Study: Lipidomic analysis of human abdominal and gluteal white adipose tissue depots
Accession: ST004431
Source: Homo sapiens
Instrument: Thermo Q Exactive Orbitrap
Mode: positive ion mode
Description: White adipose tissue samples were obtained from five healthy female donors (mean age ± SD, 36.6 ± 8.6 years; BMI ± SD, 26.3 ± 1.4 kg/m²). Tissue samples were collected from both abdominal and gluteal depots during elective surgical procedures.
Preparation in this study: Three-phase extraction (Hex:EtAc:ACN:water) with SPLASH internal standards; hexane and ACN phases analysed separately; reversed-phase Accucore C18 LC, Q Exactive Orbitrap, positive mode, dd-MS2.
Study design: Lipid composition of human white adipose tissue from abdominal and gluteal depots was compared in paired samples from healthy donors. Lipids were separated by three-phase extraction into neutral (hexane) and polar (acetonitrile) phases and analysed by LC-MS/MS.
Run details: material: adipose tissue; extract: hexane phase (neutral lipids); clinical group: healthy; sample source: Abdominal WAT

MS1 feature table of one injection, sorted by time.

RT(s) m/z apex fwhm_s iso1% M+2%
1293 877.8770 7.3e6 18 - -
1293 876.9432 4.6e6 16 - -
1296 876.8033 3.1e9 18 60 19
1296 877.6906 4.7e6 16 - -
1296 859.7745 3.1e6 16 67 -
1296 877.6393 2.5e6 29 - -
1296 897.7295 2.3e6 18 64 -
1298 881.7568 2.3e7 24 61 19
1298 876.6634 3.7e6 21 69 -
1298 876.9679 2.8e6 13 - -
1304 910.8219 2.4e6 39 - -
1306 577.5199 2.2e7 32 39 -
1306 601.5204 1.6e6 13 51 -
1309 850.7875 1.8e9 18 59 18
1309 851.6805 2.4e6 16 - -
1309 851.9000 2.4e6 18 - -
1309 833.7579 2.2e6 10 47 -
1309 859.7963 1.8e6 31 - -
1312 855.7417 2.4e7 26 62 19
1312 850.8734 1.2e7 18 62 20
1312 549.4886 1.9e6 24 38 -
1314 888.8006 8.4e6 31 69 -
1314 806.7605 2.1e6 18 59 -
1314 871.7155 1.9e6 31 68 29
1317 884.8059 6.1e6 16 56 -
1320 832.7763 5.4e6 16 53 -
1320 579.5358 3.1e6 13 36 -
1320 575.5043 2.6e6 16 30 -
1322 551.5042 1.6e7 18 39 7
1322 523.4729 3.3e6 13 45 -
1322 824.8358 3.2e6 21 58 -
1325 824.7717 8.6e8 16 57 17
1325 862.7859 5.3e7 16 62 -
1325 829.7265 2.2e7 18 55 21
1325 914.8165 3.2e6 16 72 -
1325 836.8019 1.9e6 18 - -
1327 954.8485 2.4e7 16 68 -
1327 942.8477 4.8e6 37 62 -
1327 858.7913 3.3e6 37 - -
1327 890.7465 3.0e6 10 - -
